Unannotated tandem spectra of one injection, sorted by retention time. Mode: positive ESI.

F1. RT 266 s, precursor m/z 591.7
* 310.3; 100
* 412.4; 84
* 328.4; 75
* 340.4; 67
* 413.4; 29
* 324.4; 26
* 296.4; 25
* 323.4; 24
* 282.3; 23
* 341.4; 22
* 325.4; 20
* 311.4; 20
* 329.4; 17
* 207.2; 17
* 219.2; 15
* 368.4; 14
* 267.3; 12
* 253.3; 9
* 271.3; 7
* 367.4; 7
* 311.3; 6
* 312.4; 6
* 309.3; 6
* 285.3; 6
* 327.4; 5
* 283.3; 5
* 208.2; 5
* 263.3; 5

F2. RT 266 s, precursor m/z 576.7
* 254.3; 100
* 415.5; 98
* 397.5; 89
* 210.3; 40
* 416.5; 28
* 327.4; 27
* 398.5; 27
* 228.3; 20
* 438.5; 18
* 236.3; 17
* 277.3; 13
* 345.5; 12
* 255.3; 11
* 173.5; 11
* 272.3; 9
* 353.4; 6
* 233.3; 5
* 371.5; 5
* 439.5; 5
* 173.5; 4
* 358.4; 4
* 211.3; 4
* 328.4; 4
* 192.2; 3
* 259.3; 3
* 397.5; 2
* 237.3; 2
* 251.3; 2

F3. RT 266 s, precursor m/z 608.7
* 412.4; 100
* 310.3; 52
* 340.4; 47
* 328.4; 41
* 413.4; 28
* 173.5; 25
* 324.4; 15
* 296.4; 12
* 368.4; 12
* 341.4; 12
* 282.3; 10
* 329.4; 10
* 323.4; 9
* 311.4; 8
* 311.3; 6
* 219.2; 6
* 253.3; 5
* 173.5; 5
* 267.3; 4
* 207.2; 4
* 263.3; 3
* 86.0; 3
* 208.6; 3
* 385.7; 3
* 312.4; 3
* 487.9; 3
* 487.3; 3
* 159.9; 3

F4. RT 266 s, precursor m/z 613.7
* 390.4; 100
* 389.4; 45
* 435.5; 32
* 391.4; 29
* 247.2; 21
* 434.4; 17
* 407.4; 13
* 613.7; 10
* 274.2; 10
* 229.2; 8
* 436.5; 7
* 246.2; 5
* 453.5; 5
* 345.4; 4
* 258.2; 4
* 173.5; 4
* 347.4; 3
* 408.4; 3
* 230.2; 3
* 146.8; 2
* 390.4; 2

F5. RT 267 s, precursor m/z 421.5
* 319.4; 100
* 105.1; 79
* 260.3; 73
* 118.2; 45
* 234.3; 38
* 216.2; 31
* 333.4; 29
* 363.4; 26
* 421.5; 24
* 345.4; 22
* 403.4; 17
* 364.4; 17
* 311.4; 15
* 246.3; 11
* 320.4; 11
* 331.4; 11
* 162.2; 10
* 381.5; 10
* 134.2; 9
* 261.3; 9
* 306.3; 9
* 216.2; 9
* 377.4; 8
* 421.7; 8
* 307.3; 7
* 359.4; 6
* 202.2; 5
* 227.2; 5

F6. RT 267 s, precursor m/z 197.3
* 197.3; 100
* 138.2; 28
* 140.2; 20
* 139.2; 16
* 110.2; 7
* 114.1; 3
* 139.2; 3
* 111.2; 3
* 83.1; 2
* 179.3; 2
* 197.3; 2
* 69.1; 2
* 105.1; 2
* 112.2; 2
* 93.2; 2
* 91.0; 1
* 173.5; 1
* 133.2; 1
* 146.9; 1
* 137.2; 1
* 73.0; 1
* 115.1; 1
* 146.8; 1
* 146.8; 1
* 65.9; 1
* 165.8; 1
* 170.2; 1
* 157.8; 1

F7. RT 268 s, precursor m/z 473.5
* 383.4; 100
* 355.4; 75
* 268.3; 22
* 384.5; 18
* 252.2; 17
* 179.2; 13
* 285.3; 12
* 194.3; 12
* 356.4; 12
* 235.2; 10
* 271.3; 10
* 207.2; 9
* 253.3; 8
* 344.4; 7
* 358.4; 7
* 173.5; 7
* 400.5; 7
* 363.4; 7
* 424.5; 5
* 269.3; 5
* 105.1; 5
* 427.5; 4
* 355.4; 4
* 473.5; 4
* 267.3; 4
* 234.2; 3
* 275.3; 3
* 396.5; 3

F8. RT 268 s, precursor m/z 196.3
* 196.3; 100
* 139.2; 53
* 138.2; 21
* 139.2; 8
* 111.2; 6
* 114.1; 5
* 110.2; 4
* 69.1; 2
* 73.0; 2
* 83.1; 1
* 91.0; 1
* 84.1; 1

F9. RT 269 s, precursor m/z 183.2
* 114.1; 100
* 119.1; 19
* 132.1; 18
* 142.1; 16
* 57.0; 15
* 73.0; 12
* 91.0; 9
* 160.1; 7
* 142.1; 6
* 123.2; 5
* 60.0; 5
* 95.2; 5
* 98.1; 4
* 183.4; 4
* 183.3; 4
* 101.1; 4
* 99.1; 4
* 67.1; 2
* 105.2; 2

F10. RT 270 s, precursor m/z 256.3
* 156.2; 100
* 108.2; 42
* 92.1; 34
* 256.3; 27
* 110.2; 8
* 101.1; 8
* 120.2; 2
* 256.5; 2

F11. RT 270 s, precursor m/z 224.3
* 114.1; 100
* 224.4; 66
* 142.1; 50
* 93.2; 41
* 165.2; 26
* 160.1; 24
* 121.2; 18
* 132.1; 17
* 79.1; 13
* 58.1; 10
* 91.1; 8
* 57.0; 8
* 98.1; 7
* 73.0; 6
* 91.0; 5
* 156.1; 5
* 119.2; 5
* 60.1; 5
* 138.1; 3
* 201.2; 3
* 95.1; 3
* 183.2; 3
* 178.1; 3
* 155.1; 2

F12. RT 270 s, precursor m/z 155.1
* 155.3; 100
* 73.0; 61
* 73.1; 57
* 114.1; 55
* 91.0; 54
* 114.2; 39
* 132.1; 29
* 55.1; 12
* 109.1; 9
* 83.2; 8
* 155.1; 6
* 155.2; 5
* 71.1; 5
* 79.1; 4
* 67.6; 4
* 66.0; 4
* 75.9; 4
* 104.0; 4

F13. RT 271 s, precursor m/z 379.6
* 250.3; 100
* 232.3; 87
* 251.3; 14
* 233.3; 12
* 71.2; 9
* 105.1; 7
* 173.5; 5
* 204.3; 4
* 194.3; 4
* 232.3; 3
* 98.1; 2
* 85.9; 2

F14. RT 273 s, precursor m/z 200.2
* 115.1; 100
* 56.0; 49
* 136.1; 42
* 159.1; 32
* 97.1; 25
* 91.0; 11
* 73.0; 10
* 154.1; 10
* 108.1; 8
* 129.1; 7
* 126.1; 6
* 118.1; 6
* 138.1; 4
* 177.1; 4
* 118.1; 3
* 92.0; 3
* 173.5; 3
* 72.0; 2
* 74.2; 2
* 74.0; 2
* 200.3; 2
* 90.0; 2

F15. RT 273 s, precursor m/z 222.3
* 222.3; 100
* 58.1; 53
* 119.2; 40
* 178.3; 39
* 135.2; 38
* 112.1; 35
* 91.1; 30
* 163.2; 22
* 140.1; 20
* 222.4; 9
* 158.1; 9
* 118.2; 8
* 113.1; 8
* 130.1; 7
* 178.3; 6
* 173.5; 6
* 107.2; 5
* 163.2; 5
* 88.2; 4
* 141.1; 4
* 59.1; 4
* 171.5; 4
* 159.5; 3
* 217.5; 3
* 109.0; 3
* 92.7; 3
* 178.9; 3
* 179.9; 3

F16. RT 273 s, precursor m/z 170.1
* 115.1; 100
* 129.1; 38
* 56.0; 34
* 147.1; 33
* 170.3; 21
* 138.1; 17
* 147.1; 9
* 170.3; 8
* 170.1; 6
* 170.2; 5
* 55.1; 5
* 97.1; 4
* 105.2; 4
* 91.1; 4
* 170.3; 4
* 170.2; 4
* 60.2; 4
* 150.5; 4
* 136.0; 4
* 137.1; 4
* 167.6; 4
* 69.1; 4
* 116.8; 4
* 74.9; 3
* 166.5; 3
* 51.5; 3
* 69.1; 3
* 99.1; 3

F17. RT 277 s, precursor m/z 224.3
* 224.4; 100
* 114.1; 86
* 93.2; 63
* 160.1; 47
* 132.1; 42
* 165.2; 41
* 121.2; 28
* 142.1; 24
* 79.1; 20
* 58.1; 13
* 155.1; 12
* 91.1; 10
* 73.0; 9
* 183.2; 9
* 60.1; 9
* 156.1; 7
* 57.0; 7
* 119.2; 7
* 201.2; 5
* 95.1; 5
* 91.0; 5
* 178.1; 5
* 133.1; 3
* 105.1; 2
* 173.5; 2

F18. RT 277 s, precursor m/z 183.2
* 114.1; 100
* 119.1; 45
* 132.1; 21
* 142.1; 20
* 57.0; 18
* 142.1; 18
* 183.4; 14
* 73.0; 11
* 91.0; 11
* 101.1; 10
* 160.1; 10
* 123.2; 9
* 60.0; 9
* 98.1; 7
* 183.3; 6
* 173.5; 6
* 155.1; 5
* 95.2; 5
* 165.3; 5
* 101.2; 5
* 99.1; 5
* 71.1; 3
* 55.1; 3
* 119.2; 3
* 137.2; 3
* 108.4; 3
* 154.3; 3
* 81.9; 3

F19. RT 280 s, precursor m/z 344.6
* 89.1; 100
* 133.2; 76
* 327.5; 70
* 177.3; 17
* 227.1; 13
* 173.5; 8
* 328.5; 8
* 281.1; 7
* 239.4; 6
* 283.5; 5
* 221.4; 3
* 173.5; 3
* 87.1; 3
* 195.3; 3
* 304.2; 2
* 90.2; 2
* 107.2; 2
* 236.7; 2
* 209.1; 2
* 330.3; 2
* 260.1; 2
* 80.1; 2
* 76.8; 2

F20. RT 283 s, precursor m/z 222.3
* 222.3; 100
* 119.2; 48
* 58.1; 44
* 178.3; 41
* 91.1; 29
* 135.2; 27
* 112.1; 24
* 163.2; 22
* 158.1; 15
* 130.1; 13
* 140.1; 11
* 118.2; 10
* 159.1; 10
* 173.5; 7
* 59.1; 7
* 222.4; 7
* 163.2; 5
* 107.2; 5
* 153.1; 5
* 149.2; 5
* 141.1; 4
* 222.4; 4
* 154.1; 4
* 63.0; 3
* 183.6; 3
* 79.9; 3
* 66.7; 3
* 102.9; 3

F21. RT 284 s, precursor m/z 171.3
* 72.1; 100
* 171.3; 100
* 89.2; 61
* 55.1; 33
* 83.2; 21
* 131.1; 14
* 108.1; 12
* 97.1; 6
* 149.1; 6
* 126.1; 6
* 57.1; 5
* 130.2; 5
* 72.0; 5
* 148.5; 4
* 130.1; 4
* 168.5; 4
* 60.1; 4
* 107.2; 3
* 58.7; 3
* 71.2; 3
* 130.3; 3

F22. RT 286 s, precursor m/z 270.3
* 115.1; 100
* 156.2; 44
* 108.2; 28
* 270.3; 24
* 173.5; 18
* 92.1; 17
* 270.5; 13
* 57.1; 8
* 114.1; 8
* 259.9; 6
* 175.5; 6
* 137.2; 6
* 182.3; 6
* 130.7; 6
* 253.4; 6
* 129.2; 6
* 115.8; 5
* 242.5; 5
* 76.5; 5
* 68.7; 5

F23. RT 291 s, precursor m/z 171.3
* 171.3; 100
* 72.1; 93
* 89.2; 71
* 55.1; 28
* 83.2; 23
* 149.1; 18
* 57.1; 8
* 126.1; 7
* 131.1; 7
* 148.2; 4
* 70.1; 4
* 107.2; 4
* 75.9; 4
* 99.2; 4
* 108.1; 4
* 73.1; 4
* 130.2; 3
* 90.6; 3
* 116.8; 3
* 51.5; 3
* 150.2; 3
* 52.5; 3
* 163.4; 3
* 84.5; 3

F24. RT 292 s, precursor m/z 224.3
* 224.4; 100
* 114.1; 78
* 93.2; 65
* 160.1; 46
* 132.1; 43
* 165.2; 40
* 142.1; 28
* 121.2; 25
* 79.1; 18
* 155.1; 13
* 58.1; 13
* 91.1; 12
* 73.0; 10
* 183.2; 10
* 60.1; 9
* 95.1; 6
* 57.0; 6
* 156.1; 6
* 119.2; 5
* 201.2; 4
* 91.0; 4
* 178.1; 4
* 133.1; 3
* 173.5; 2
* 119.1; 2

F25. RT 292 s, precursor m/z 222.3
* 222.3; 100
* 58.1; 53
* 119.2; 47
* 178.3; 33
* 91.1; 32
* 112.1; 29
* 135.2; 26
* 163.2; 22
* 140.1; 21
* 222.4; 9
* 222.4; 9
* 158.1; 7
* 173.5; 7
* 140.1; 6
* 59.1; 6
* 141.1; 5
* 107.2; 5
* 130.1; 5
* 163.2; 5
* 118.2; 5
* 149.2; 5
* 103.2; 4
* 93.9; 3
* 146.3; 3
* 181.3; 3
* 177.1; 3
* 71.9; 3
* 67.5; 3

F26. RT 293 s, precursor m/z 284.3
* 284.3; 100
* 184.2; 87
* 100.1; 42
* 101.1; 38
* 148.2; 32
* 120.2; 22
* 136.2; 22
* 93.1; 12
* 65.1; 12
* 138.2; 8
* 168.2; 7
* 108.2; 7
* 284.6; 6
* 163.1; 3
* 173.5; 3
* 218.3; 2
* 92.1; 2

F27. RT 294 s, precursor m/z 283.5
* 184.2; 100
* 100.1; 49
* 101.1; 41
* 148.2; 38
* 120.2; 28
* 136.2; 24
* 93.1; 14
* 65.1; 13
* 138.2; 9
* 168.2; 9
* 108.2; 8
* 283.5; 6
* 163.1; 4
* 173.5; 3
* 218.3; 3
* 81.2; 2
* 95.2; 2

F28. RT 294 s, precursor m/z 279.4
* 220.3; 100
* 219.3; 49
* 173.5; 46
* 125.6; 11
* 150.2; 11
* 121.1; 11
* 110.8; 11
* 98.5; 10
* 204.9; 10
* 206.7; 10
* 186.4; 10
* 77.4; 10
* 159.6; 10
* 73.5; 9
* 70.7; 9
* 137.9; 9
* 63.5; 9
* 86.8; 9

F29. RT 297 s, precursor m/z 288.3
* 156.2; 100
* 101.1; 48
* 108.2; 36
* 288.3; 28
* 92.1; 25
* 133.2; 23
* 181.2; 13
* 256.3; 11
* 110.2; 6
* 120.2; 2

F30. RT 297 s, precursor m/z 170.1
* 115.1; 100
* 56.0; 38
* 129.1; 36
* 147.1; 19
* 170.3; 16
* 138.1; 11
* 147.1; 10
* 170.3; 7
* 170.2; 7
* 170.1; 6
* 93.1; 6
* 91.1; 6
* 124.1; 6
* 95.7; 5
* 55.1; 5
* 82.4; 4
* 96.8; 4
* 69.8; 4
* 59.3; 4
* 50.7; 4
* 63.6; 4
* 117.3; 4
* 71.3; 4
* 56.0; 4
* 52.4; 4

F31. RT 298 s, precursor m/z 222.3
* 222.3; 100
* 119.2; 45
* 58.1; 43
* 135.2; 34
* 91.1; 34
* 178.3; 33
* 112.1; 28
* 163.2; 21
* 140.1; 13
* 222.4; 8
* 118.2; 8
* 140.1; 5
* 59.1; 5
* 158.1; 5
* 173.5; 5
* 107.2; 5
* 113.1; 4
* 173.5; 4
* 163.2; 4
* 60.1; 4
* 141.1; 4
* 136.2; 3
* 55.0; 3
* 163.4; 3
* 149.8; 3
* 59.0; 3
* 100.1; 3
* 54.7; 3

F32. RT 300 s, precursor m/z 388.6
* 89.1; 100
* 133.2; 72
* 371.6; 45
* 177.3; 22
* 173.5; 16
* 372.6; 9
* 129.2; 5
* 111.2; 4
* 283.5; 4
* 134.2; 4
* 131.2; 3
* 206.7; 3
* 140.7; 3
* 147.2; 3
* 181.2; 3
* 162.7; 3
* 96.1; 3
* 110.1; 3
* 102.9; 3
* 115.9; 3

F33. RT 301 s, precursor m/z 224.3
* 224.4; 100
* 114.1; 69
* 93.2; 63
* 160.1; 43
* 132.1; 38
* 165.2; 37
* 142.1; 25
* 121.2; 23
* 79.1; 19
* 58.1; 15
* 155.1; 13
* 91.1; 12
* 183.2; 10
* 60.1; 9
* 73.0; 8
* 156.1; 7
* 57.0; 5
* 119.2; 5
* 178.1; 5
* 95.1; 5
* 201.2; 4
* 91.0; 3
* 133.1; 2
* 179.2; 2

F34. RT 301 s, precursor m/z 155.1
* 155.3; 100
* 114.1; 61
* 73.1; 52
* 114.2; 52
* 73.0; 46
* 91.0; 44
* 83.2; 14
* 55.1; 10
* 132.1; 9
* 67.1; 7
* 155.2; 6
* 146.9; 6
* 91.8; 6
* 97.7; 6
* 72.2; 6
* 99.2; 6
* 86.7; 6
* 58.3; 6
* 129.3; 5
* 79.5; 5

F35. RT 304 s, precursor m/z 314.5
* 149.2; 100
* 297.5; 35
* 89.1; 31
* 103.2; 29
* 59.1; 28
* 173.5; 17
* 133.2; 16
* 105.1; 13
* 279.5; 13
* 147.2; 13
* 177.3; 8
* 253.4; 6
* 82.9; 5
* 241.8; 5
* 84.7; 5
* 84.9; 4
* 89.1; 4
* 129.7; 4
* 141.5; 4
* 163.3; 4
* 153.1; 4
* 111.9; 4

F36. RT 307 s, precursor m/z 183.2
* 114.1; 100
* 119.1; 76
* 132.1; 60
* 142.1; 29
* 155.1; 20
* 73.0; 20
* 60.0; 19
* 123.2; 16
* 91.0; 15
* 57.0; 14
* 160.1; 13
* 142.1; 10
* 183.4; 9
* 173.5; 8
* 99.1; 8
* 151.2; 7
* 95.2; 7
* 137.2; 6
* 81.2; 5
* 106.7; 4
* 93.2; 4
* 165.3; 4
* 73.1; 4
* 109.2; 4
* 75.7; 4
* 134.7; 4
* 131.8; 4
* 114.9; 4

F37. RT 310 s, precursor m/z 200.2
* 115.1; 100
* 56.0; 54
* 159.1; 25
* 136.1; 21
* 138.1; 21
* 154.1; 19
* 177.1; 12
* 73.0; 10
* 91.0; 8
* 108.1; 8
* 126.1; 7
* 97.1; 6
* 129.1; 5
* 114.1; 5
* 118.1; 5
* 200.3; 4
* 90.0; 3
* 149.1; 3
* 147.1; 3
* 74.2; 3
* 109.1; 2
* 74.0; 2
* 173.5; 2

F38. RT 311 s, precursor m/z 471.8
* 471.8; 100
* 173.5; 13
* 358.6; 11
* 245.4; 9
* 114.2; 8
* 454.8; 6
* 228.4; 6
* 341.6; 5
* 102.4; 5
* 109.7; 5
* 102.7; 4
* 229.3; 4
* 322.6; 4
* 218.9; 4
* 261.2; 4
* 124.5; 4
* 174.0; 4
* 80.3; 4

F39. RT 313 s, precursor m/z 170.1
* 115.1; 100
* 56.0; 40
* 129.1; 33
* 138.1; 25
* 147.1; 18
* 170.3; 16
* 170.3; 11
* 147.1; 10
* 170.1; 9
* 170.2; 7
* 170.3; 6
* 55.5; 6
* 108.2; 6
* 93.1; 6
* 61.4; 5
* 66.1; 5
* 88.5; 5
* 153.8; 5
* 71.6; 5
* 152.0; 5
* 69.7; 5

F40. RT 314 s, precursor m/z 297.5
* 137.2; 100
* 256.5; 29
* 142.2; 15
* 266.4; 13
* 279.5; 12
* 173.5; 11
* 173.5; 7
* 95.1; 6
* 113.2; 6
* 109.2; 6
* 95.2; 5
* 81.2; 5
* 161.3; 5
* 67.1; 5
* 257.9; 4
* 184.7; 4
* 71.2; 4
* 65.1; 4
* 271.1; 4
* 129.0; 3

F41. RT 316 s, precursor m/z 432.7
* 89.1; 100
* 415.7; 85
* 133.2; 77
* 177.3; 27
* 173.5; 20
* 416.7; 15
* 432.7; 9
* 87.1; 8
* 327.5; 5
* 221.4; 3
* 309.5; 3
* 224.2; 3
* 72.0; 3
* 313.6; 3
* 273.6; 2
* 247.1; 2
* 259.2; 2
* 159.6; 2
* 242.8; 2

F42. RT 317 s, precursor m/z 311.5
* 137.2; 100
* 266.4; 20
* 142.2; 16
* 161.3; 12
* 135.2; 10
* 311.5; 8
* 209.3; 7
* 237.3; 6
* 173.5; 6
* 130.2; 3
* 113.2; 3
* 270.5; 3
* 255.4; 3

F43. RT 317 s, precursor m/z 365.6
* 100.2; 100
* 173.5; 20
* 137.2; 12
* 173.5; 9
* 83.2; 8
* 152.2; 8
* 365.5; 5
* 124.2; 5
* 354.7; 5
* 172.3; 5
* 90.0; 5
* 149.5; 5
* 94.6; 4
* 242.3; 4
* 121.3; 4
* 95.5; 4
* 74.9; 4
* 103.7; 4
* 83.3; 4
* 289.3; 4
* 131.2; 4
* 76.0; 4
* 104.2; 4

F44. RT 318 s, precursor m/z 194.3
* 135.2; 100
* 194.3; 95
* 58.1; 24
* 112.1; 16
* 107.2; 13
* 149.2; 11
* 173.5; 9
* 71.0; 8
* 138.2; 8
* 112.1; 7
* 130.1; 6
* 110.1; 5
* 71.0; 5
* 130.1; 5
* 133.8; 3
* 93.1; 3
* 134.5; 3
* 177.8; 3
* 51.4; 3
* 62.6; 3
* 70.5; 3
* 60.7; 3

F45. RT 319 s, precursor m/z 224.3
* 224.4; 100
* 114.1; 96
* 93.2; 71
* 142.1; 55
* 165.2; 45
* 121.2; 25
* 79.1; 22
* 160.1; 21
* 132.1; 18
* 58.1; 14
* 91.1; 12
* 57.0; 9
* 60.1; 8
* 98.1; 8
* 119.2; 7
* 156.1; 5
* 95.1; 5
* 73.0; 4
* 91.0; 4
* 201.2; 4
* 178.1; 4
* 155.1; 3
* 183.2; 3
* 103.2; 3
* 115.1; 2
* 77.1; 2
* 133.1; 2

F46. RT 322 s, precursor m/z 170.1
* 131.1; 100
* 149.1; 58
* 108.1; 48
* 72.0; 29
* 126.1; 27
* 90.0; 25
* 93.1; 12
* 131.2; 12
* 75.1; 9
* 72.1; 6
* 109.2; 6
* 67.1; 5
* 73.0; 5
* 109.9; 4
* 94.7; 4
* 88.5; 3
* 55.1; 3
* 52.8; 3
* 54.4; 3
* 57.1; 3
* 58.8; 3

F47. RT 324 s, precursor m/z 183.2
* 114.1; 100
* 119.1; 74
* 132.1; 40
* 142.1; 28
* 155.1; 19
* 73.0; 18
* 160.1; 15
* 173.5; 15
* 142.1; 13
* 91.0; 12
* 60.0; 12
* 57.0; 11
* 123.2; 10
* 183.4; 10
* 95.2; 7
* 183.2; 6
* 99.1; 5
* 165.3; 5
* 111.0; 4
* 105.2; 4
* 91.7; 4
* 117.7; 4
* 85.8; 4
* 108.6; 4
* 109.0; 4
* 80.5; 4
* 143.0; 4
* 119.3; 3

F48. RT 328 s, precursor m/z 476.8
* 89.1; 100
* 459.7; 83
* 133.2; 73
* 177.3; 30
* 173.5; 20
* 460.7; 20
* 476.8; 19
* 87.1; 6
* 221.4; 5
* 173.5; 5
* 415.7; 4
* 124.1; 3
* 130.2; 3
* 310.4; 3
* 207.4; 3
* 286.3; 3
* 468.7; 3
* 69.3; 3
* 316.5; 3
* 90.2; 3
* 118.8; 3
* 340.0; 3
* 83.4; 3
* 193.3; 3
* 88.9; 3
* 181.9; 3
* 70.3; 2

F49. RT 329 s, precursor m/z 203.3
* 121.2; 100
* 203.3; 77
* 76.1; 21
* 83.2; 21
* 71.1; 15
* 55.1; 14
* 173.5; 11
* 70.1; 5
* 158.2; 5
* 150.4; 4
* 180.6; 4
* 162.3; 4
* 54.5; 4
* 102.3; 4
* 76.6; 4
* 79.1; 3
* 130.5; 3
* 169.1; 3
* 173.8; 3
* 154.2; 3

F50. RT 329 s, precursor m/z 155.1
* 155.3; 100
* 114.2; 66
* 73.1; 46
* 73.0; 38
* 114.1; 36
* 91.0; 35
* 132.1; 10
* 83.2; 8
* 65.1; 7
* 95.1; 7
* 74.6; 6
* 84.5; 6
* 76.0; 6
* 82.6; 6
* 128.8; 6
* 82.8; 6
* 63.4; 6
* 60.7; 6
* 122.7; 6
* 58.6; 5
* 111.2; 5

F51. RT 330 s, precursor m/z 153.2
* 111.2; 100
* 65.1; 61
* 125.2; 43
* 153.2; 27
* 110.1; 8
* 93.1; 5
* 134.2; 2

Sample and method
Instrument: Orbitrap ID-X
Sample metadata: method: Orbitrap ID-X, positive mode, MS2; run type: pooled QC
Study: DOM Interlab-LCMS 2021 - lab13
Tags: DOM, Interlab study
Accession: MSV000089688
